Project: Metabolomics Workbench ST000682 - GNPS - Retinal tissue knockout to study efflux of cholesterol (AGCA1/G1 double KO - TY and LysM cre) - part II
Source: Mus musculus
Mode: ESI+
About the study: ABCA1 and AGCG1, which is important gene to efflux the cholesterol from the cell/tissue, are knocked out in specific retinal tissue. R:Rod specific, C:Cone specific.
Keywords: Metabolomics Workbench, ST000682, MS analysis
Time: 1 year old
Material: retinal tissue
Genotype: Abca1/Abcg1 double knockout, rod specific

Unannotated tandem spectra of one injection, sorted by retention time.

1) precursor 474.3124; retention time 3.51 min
mz = [59.062, 283.173, 301.149, 324.317, 369.380, 381.302, 383.293, 383.334, 391.382, 393.344, 399.241, 399.295, 399.337, 409.274, 417.355, 417.378, 425.310, 426.266, 426.292, 426.327, 439.381, 442.275, 442.307, 442.338, 442.359, 468.319, 468.382, 468.409]
intensity = [15, 47, 22, 20, 19, 10, 16, 100, 24, 13, 24, 19, 16, 12, 11, 24, 27, 15, 26, 11, 20, 18, 11, 27, 44, 25, 25, 32]

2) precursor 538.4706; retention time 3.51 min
mz = [119.087, 133.065, 175.135, 235.151, 243.105, 283.178, 301.141, 329.307, 362.182, 369.391, 383.334, 397.201, 397.303, 399.243, 417.227, 425.322, 442.343, 442.364, 468.264, 468.348, 468.372, 474.290, 521.440, 521.466, 531.282, 531.348, 531.384, 538.463]
intensity = [16, 17, 10, 11, 8, 12, 21, 14, 8, 8, 26, 16, 8, 8, 15, 9, 13, 9, 13, 17, 22, 9, 17, 8, 100, 11, 7, 47]

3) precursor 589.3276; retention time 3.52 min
mz = [59.062, 133.069, 243.102, 271.261, 301.144, 324.331, 329.296, 329.313, 383.327, 411.178, 417.238, 418.253, 425.297, 426.254, 442.334, 442.352, 468.320, 468.375, 468.408, 474.291, 521.385, 521.441, 531.255, 531.278, 531.422, 538.432, 538.468, 589.323]
intensity = [80, 6, 11, 6, 6, 7, 6, 9, 23, 6, 8, 5, 7, 7, 5, 9, 16, 10, 6, 12, 7, 22, 26, 39, 15, 19, 45, 100]

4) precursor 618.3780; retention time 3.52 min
mz = [88.111, 271.259, 301.144, 329.317, 383.326, 397.202, 417.236, 417.245, 425.317, 426.317, 442.311, 442.351, 468.283, 468.374, 468.393, 474.284, 474.382, 521.429, 521.451, 531.232, 531.272, 531.413, 531.444, 538.464, 589.328, 589.441, 589.514, 618.381]
intensity = [9, 5, 6, 4, 13, 4, 4, 3, 5, 6, 4, 7, 3, 3, 5, 4, 4, 5, 18, 3, 38, 6, 5, 33, 100, 4, 5, 23]

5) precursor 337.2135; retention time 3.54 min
mz = [59.063, 149.022, 205.086, 279.161, 293.284, 310.311, 313.147, 337.211]
intensity = [100, 28, 4, 2, 3, 22, 4, 11]

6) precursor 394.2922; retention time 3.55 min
mz = [133.087, 149.023, 150.025, 151.028, 152.029, 195.124, 205.086, 267.266, 279.092, 281.164, 285.278, 293.292, 301.153, 310.310, 313.146, 337.213, 337.238, 337.259, 341.306, 341.355, 342.093, 359.153, 359.203, 359.250, 359.313, 359.372, 377.323, 394.298]
intensity = [5, 17, 25, 27, 8, 11, 4, 11, 7, 4, 4, 3, 4, 33, 5, 20, 4, 3, 38, 5, 9, 5, 34, 3, 13, 100, 14, 43]

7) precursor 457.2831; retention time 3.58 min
mz = [59.063, 173.044, 320.301, 323.223, 341.236, 359.247, 365.137, 365.189, 365.218, 365.263, 365.326, 397.261, 397.290, 415.306, 440.294, 457.284]
intensity = [7, 2, 3, 6, 42, 14, 18, 3, 6, 15, 100, 10, 5, 3, 2, 61]

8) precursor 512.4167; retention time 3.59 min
mz = [59.062, 88.111, 133.085, 177.110, 323.227, 327.202, 341.235, 355.248, 359.247, 364.252, 365.133, 365.191, 365.220, 365.261, 365.325, 397.252, 397.278, 408.361, 415.303, 430.244, 457.284, 457.344, 475.288, 477.345, 477.430, 494.378, 495.399, 512.416]
intensity = [4, 3, 10, 5, 6, 20, 77, 5, 22, 3, 10, 3, 5, 12, 68, 3, 17, 3, 6, 3, 100, 35, 3, 3, 3, 3, 6, 62]

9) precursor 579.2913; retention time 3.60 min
mz = [301.140, 327.202, 341.238, 359.244, 365.323, 457.286, 457.342, 512.344, 512.419, 579.292]
intensity = [100, 5, 6, 2, 6, 9, 4, 6, 14, 10]

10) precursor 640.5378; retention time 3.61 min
mz = [285.277, 301.139, 341.237, 457.279, 512.416, 579.288, 579.357, 579.382, 579.447, 579.538, 623.505, 640.534]
intensity = [4, 100, 2, 3, 6, 13, 2, 3, 3, 4, 4, 37]

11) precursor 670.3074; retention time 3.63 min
mz = [298.312, 329.095, 381.298, 423.341, 541.153, 597.218, 653.281, 670.307]
intensity = [7, 2, 36, 14, 7, 24, 100, 21]

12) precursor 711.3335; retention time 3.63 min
mz = [59.063, 298.312, 329.099, 381.296, 423.344, 541.160, 597.219, 653.285, 670.314, 711.336]
intensity = [8, 2, 2, 16, 6, 10, 29, 100, 15, 46]

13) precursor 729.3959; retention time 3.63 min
mz = [381.298, 423.348, 541.158, 597.221, 653.281, 670.313, 711.336, 729.399]
intensity = [9, 4, 8, 25, 100, 14, 61, 12]

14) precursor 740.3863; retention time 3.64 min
mz = [88.112, 381.296, 382.302, 413.272, 414.270, 423.335, 423.352, 541.158, 597.218, 653.284, 655.324, 670.312, 711.339, 711.482, 729.402, 729.442, 729.480, 729.561, 729.595, 740.384]
intensity = [20, 26, 24, 2, 2, 2, 3, 6, 24, 87, 9, 16, 62, 2, 21, 2, 2, 5, 3, 100]

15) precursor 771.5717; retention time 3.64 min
mz = [381.297, 382.301, 413.266, 541.163, 597.223, 599.263, 653.283, 655.319, 670.312, 711.337, 723.370, 729.397, 729.555, 740.389, 740.541, 740.605, 771.580]
intensity = [23, 23, 91, 3, 11, 2, 42, 8, 8, 27, 3, 12, 3, 100, 2, 6, 18]

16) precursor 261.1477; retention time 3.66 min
mz = [56.965, 156.106, 158.012, 177.012, 195.054, 201.062, 219.071, 243.110]
intensity = [16, 26, 13, 56, 44, 100, 31, 33]

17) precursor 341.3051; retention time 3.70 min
mz = [57.072, 59.067, 71.086, 88.111, 127.084, 229.039, 299.256, 341.309]
intensity = [4, 18, 7, 3, 20, 9, 10, 100]

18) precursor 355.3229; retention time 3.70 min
mz = [59.058, 59.067, 131.076, 152.065, 165.073, 166.079, 175.018, 310.312, 341.091, 341.113, 341.258, 341.304, 341.323]
intensity = [11, 9, 11, 15, 10, 10, 10, 18, 100, 14, 9, 86, 12]

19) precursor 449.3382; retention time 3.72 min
mz = [59.063, 301.141, 391.286, 413.264, 429.238, 449.337]
intensity = [100, 6, 3, 93, 11, 41]

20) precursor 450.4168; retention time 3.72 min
mz = [59.062, 60.065, 60.082, 151.098, 301.143, 347.315, 391.275, 395.394, 413.267, 429.241, 429.322, 433.387, 450.414]
intensity = [56, 7, 2, 3, 3, 9, 2, 2, 100, 11, 4, 5, 6]

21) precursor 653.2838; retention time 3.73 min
mz = [163.111, 165.089, 191.106, 207.103, 235.095, 253.107, 271.117, 271.207, 347.309, 391.278, 413.265, 429.243, 449.339, 450.330, 450.352, 450.413, 467.139, 523.205, 523.391, 540.395, 540.432, 579.280, 597.206, 635.324, 635.517, 636.324, 636.359, 653.284]
intensity = [10, 9, 12, 7, 8, 7, 13, 7, 17, 7, 100, 9, 66, 17, 20, 8, 12, 12, 18, 7, 28, 8, 8, 83, 7, 17, 10, 51]

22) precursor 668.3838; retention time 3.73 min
mz = [191.105, 219.172, 271.119, 347.309, 353.185, 413.264, 433.397, 449.332, 450.337, 467.150, 523.188, 523.219, 523.383, 523.404, 540.424, 579.265, 580.257, 595.294, 597.233, 635.320, 635.473, 636.312, 636.338, 651.352, 653.287, 653.374, 653.441, 668.394]
intensity = [11, 8, 9, 9, 12, 100, 10, 51, 35, 8, 15, 12, 10, 21, 33, 10, 10, 11, 20, 99, 11, 10, 23, 82, 71, 8, 14, 22]

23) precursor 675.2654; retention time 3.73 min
mz = [271.118, 353.196, 413.267, 449.342, 450.344, 467.133, 523.199, 523.387, 523.418, 540.418, 540.437, 541.161, 541.186, 579.262, 580.281, 595.285, 597.220, 635.318, 635.340, 635.402, 636.321, 651.360, 653.255, 653.288, 668.369, 668.432, 668.534, 675.256]
intensity = [11, 16, 70, 49, 19, 9, 12, 19, 17, 21, 7, 9, 7, 28, 9, 10, 9, 42, 21, 11, 44, 100, 12, 47, 20, 10, 17, 46]

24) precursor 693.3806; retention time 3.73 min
mz = [59.063, 271.116, 303.145, 353.192, 413.270, 414.261, 415.269, 449.338, 450.335, 450.351, 467.133, 523.396, 540.433, 579.251, 595.301, 597.228, 635.320, 635.356, 636.318, 636.350, 651.351, 653.285, 653.452, 668.365, 675.242, 675.265, 675.434, 693.388]
intensity = [14, 11, 11, 10, 72, 15, 16, 48, 14, 15, 11, 21, 14, 11, 10, 17, 48, 15, 17, 11, 100, 45, 11, 23, 12, 31, 13, 37]

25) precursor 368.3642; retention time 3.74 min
mz = [59.063, 87.041, 88.076, 88.113, 89.118, 101.058, 101.067, 117.089, 127.088, 131.071, 159.064, 177.069, 219.062, 228.187, 279.090, 279.106, 351.233, 351.257, 366.132, 366.216, 366.265]
intensity = [46, 4, 3, 46, 24, 6, 7, 3, 13, 6, 4, 6, 9, 2, 22, 5, 63, 13, 12, 23, 100]

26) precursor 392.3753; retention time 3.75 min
mz = [57.073, 71.087, 113.133, 149.023, 150.026, 167.033, 168.036, 279.159, 280.161, 366.258]
intensity = [2, 4, 2, 100, 52, 16, 8, 4, 7, 3]

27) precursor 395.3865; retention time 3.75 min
mz = [59.062, 149.023, 150.026, 167.033, 168.037, 279.159, 280.162, 392.287]
intensity = [3, 100, 53, 9, 4, 4, 7, 32]

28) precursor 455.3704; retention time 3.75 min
mz = [59.063, 149.023, 150.027, 167.034, 168.034, 279.158, 279.173, 280.160, 280.176, 302.134, 366.249, 368.265, 392.288, 395.177, 395.255, 395.351, 395.383, 414.262, 414.282, 455.374]
intensity = [2, 100, 49, 12, 9, 4, 2, 8, 4, 4, 3, 5, 59, 8, 9, 7, 4, 8, 14, 7]

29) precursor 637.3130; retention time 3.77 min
mz = [59.062, 163.079, 171.028, 247.131, 283.173, 301.138, 302.142, 311.289, 392.293, 413.258, 414.270, 441.316, 455.349, 468.310, 468.354, 468.389, 468.414, 478.388, 479.390, 497.373, 514.262, 514.281, 514.401, 514.435, 581.229, 637.310]
intensity = [3, 2, 3, 5, 2, 4, 3, 2, 4, 4, 3, 2, 3, 4, 4, 3, 2, 100, 2, 4, 3, 2, 12, 5, 6, 29]

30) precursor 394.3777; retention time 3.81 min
mz = [59.063, 133.084, 149.024, 150.027, 151.029, 152.031, 163.076, 167.035, 168.039, 169.039, 195.122, 282.171, 301.141, 301.289, 310.312, 319.300, 336.126, 336.326, 343.103, 343.155, 343.287, 360.174, 360.201, 360.234, 360.324, 360.369, 377.326, 394.376]
intensity = [100, 5, 24, 37, 36, 14, 44, 4, 8, 5, 21, 4, 13, 11, 17, 32, 4, 63, 4, 12, 4, 6, 3, 5, 71, 7, 9, 31]

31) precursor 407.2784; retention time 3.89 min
mz = [129.103, 149.022, 167.034, 279.156, 385.294, 391.284, 402.321, 407.276]
intensity = [3, 100, 8, 6, 14, 45, 37, 31]

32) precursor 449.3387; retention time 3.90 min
mz = [59.063, 174.147, 297.278, 391.279, 402.325, 407.277, 430.242, 430.385, 449.334]
intensity = [100, 2, 12, 3, 3, 5, 5, 54, 64]

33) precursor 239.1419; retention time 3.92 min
mz = [59.054, 59.064, 80.947, 84.083, 119.083, 123.079, 127.049, 127.059, 127.083, 128.037, 133.068, 135.941, 137.059, 137.093, 138.054, 154.082, 155.051, 163.075, 163.098, 169.094, 170.088, 179.101, 181.104, 197.096, 197.109, 197.129, 239.141]
intensity = [14, 7, 4, 7, 6, 23, 17, 8, 3, 5, 14, 6, 3, 2, 8, 8, 5, 50, 5, 3, 9, 7, 5, 23, 6, 8, 100]

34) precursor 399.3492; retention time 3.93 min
mz = [59.062, 88.113, 101.061, 163.069, 175.016, 199.078, 219.057, 239.143, 239.184, 279.092, 282.192, 299.163, 299.185, 317.121, 349.271, 364.337, 366.132, 366.178, 366.207, 366.221, 366.267, 366.321, 366.343, 366.354, 381.322, 382.194, 382.379, 399.345]
intensity = [9, 23, 4, 3, 8, 8, 5, 10, 11, 26, 4, 7, 5, 4, 5, 7, 4, 4, 5, 8, 100, 4, 3, 4, 9, 4, 4, 7]

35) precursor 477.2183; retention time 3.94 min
mz = [59.063, 149.021, 165.030, 175.008, 175.021, 183.040, 199.072, 229.002, 239.144, 239.159, 279.097, 299.165, 317.112, 366.139, 366.263, 366.295, 366.331, 379.109, 381.334, 399.193, 399.248, 399.277, 399.322, 399.347, 417.156, 417.175, 435.170, 460.289]
intensity = [7, 7, 24, 6, 7, 31, 13, 49, 7, 7, 24, 27, 6, 8, 100, 8, 15, 6, 8, 7, 73, 12, 54, 23, 12, 6, 88, 8]

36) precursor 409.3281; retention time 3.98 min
mz = [57.072, 71.087, 149.023, 150.026, 167.032, 168.037, 196.120, 279.157, 280.164, 295.205, 312.194, 312.282, 312.326, 312.359, 319.112, 319.180, 319.217, 324.318, 369.192, 369.231, 369.299, 369.333, 369.384, 369.402, 392.290, 392.335, 392.364, 409.329]
intensity = [2, 3, 58, 32, 11, 7, 2, 2, 5, 2, 2, 2, 60, 2, 2, 2, 2, 3, 2, 4, 4, 17, 3, 2, 28, 2, 2, 100]

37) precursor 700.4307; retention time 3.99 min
mz = [149.023, 150.027, 167.034, 168.036, 219.176, 264.096, 280.160, 312.328, 319.185, 369.295, 369.328, 369.351, 369.386, 392.287, 409.200, 409.262, 409.329, 482.262, 495.417, 659.316, 665.494, 683.515, 698.193, 700.429]
intensity = [8, 5, 2, 1, 1, 3, 1, 11, 1, 1, 2, 1, 1, 9, 1, 2, 37, 5, 1, 1, 1, 1, 1, 100]

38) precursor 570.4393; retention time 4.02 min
mz = [133.065, 177.090, 198.992, 233.173, 302.328, 303.289, 321.184, 321.317, 338.227, 338.341, 371.205, 371.238, 377.319, 387.361, 405.283, 405.371, 423.240, 423.328, 423.384, 440.216, 440.281, 440.345, 440.484, 517.417, 553.403, 553.432, 553.473, 570.439]
intensity = [5, 62, 4, 3, 2, 88, 3, 9, 5, 51, 8, 4, 3, 4, 2, 11, 3, 13, 12, 5, 16, 70, 6, 3, 2, 3, 2, 100]

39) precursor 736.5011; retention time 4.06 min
mz = [59.066, 256.268, 309.232, 326.205, 326.269, 326.341, 396.228, 396.259, 396.314, 396.345, 396.404, 445.230, 445.264, 445.311, 445.365, 445.406, 736.508]
intensity = [2, 10, 11, 4, 3, 100, 2, 11, 7, 2, 4, 5, 3, 32, 11, 4, 25]

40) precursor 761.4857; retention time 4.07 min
mz = [179.106, 219.174, 688.390, 744.456, 761.483]
intensity = [4, 81, 4, 10, 100]

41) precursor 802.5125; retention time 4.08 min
mz = [59.063, 179.105, 219.174, 688.393, 744.457, 761.485, 802.511]
intensity = [7, 2, 39, 2, 8, 77, 100]

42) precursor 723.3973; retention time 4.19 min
mz = [59.063, 241.182, 259.191, 357.313, 371.316, 388.206, 388.246, 388.340, 441.328, 441.392, 458.231, 458.330, 458.369, 458.402, 458.424, 723.398]
intensity = [17, 5, 25, 2, 100, 3, 4, 9, 3, 7, 2, 6, 6, 4, 5, 97]

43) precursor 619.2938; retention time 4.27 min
mz = [117.013, 149.022, 261.151, 289.207, 301.147, 307.165, 307.203, 322.216, 324.149, 324.220, 324.253, 324.327, 361.151, 405.139, 405.208, 405.245, 405.304, 533.229, 563.228, 563.249, 589.283, 602.406, 619.297]
intensity = [3, 14, 2, 2, 2, 2, 2, 2, 1, 11, 2, 62, 4, 3, 5, 5, 46, 2, 4, 2, 14, 2, 100]

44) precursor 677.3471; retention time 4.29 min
mz = [59.063, 324.324, 405.299, 563.239, 589.285, 619.294, 636.322, 636.448, 677.338]
intensity = [2, 4, 3, 3, 13, 100, 9, 36, 12]

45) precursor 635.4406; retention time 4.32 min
mz = [59.062, 135.080, 191.142, 193.122, 247.203, 249.187, 284.294, 287.166, 309.229, 326.341, 343.226, 350.216, 350.342, 385.341, 399.307, 399.347, 416.221, 416.273, 416.315, 416.359, 635.439]
intensity = [14, 6, 6, 5, 4, 3, 3, 7, 4, 32, 12, 2, 62, 1, 2, 8, 4, 9, 22, 2, 100]

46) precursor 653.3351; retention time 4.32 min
mz = [287.165, 326.344, 339.173, 343.231, 350.343, 391.105, 399.340, 416.274, 416.314, 447.173, 597.275, 635.443, 653.338]
intensity = [3, 10, 3, 3, 21, 3, 4, 2, 7, 3, 3, 100, 59]

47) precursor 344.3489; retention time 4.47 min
mz = [305.310, 321.315, 323.321, 327.078, 337.215, 340.346, 344.349]
intensity = [5, 10, 12, 9, 6, 100, 87]

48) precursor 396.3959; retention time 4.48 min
mz = [59.063, 321.314, 338.340, 360.323, 396.393]
intensity = [50, 4, 26, 100, 9]

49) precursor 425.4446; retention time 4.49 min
mz = [88.113, 321.312, 338.336, 360.322, 396.396, 425.449]
intensity = [23, 3, 20, 100, 16, 2]

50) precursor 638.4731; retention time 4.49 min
mz = [301.140, 321.028, 338.342, 360.322, 377.091, 396.394, 621.308, 638.475]
intensity = [28, 2, 3, 14, 4, 2, 100, 4]

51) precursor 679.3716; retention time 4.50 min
mz = [59.063, 301.140, 321.030, 360.323, 377.090, 621.309, 638.331, 638.476, 679.362]
intensity = [10, 16, 2, 3, 4, 94, 22, 3, 100]
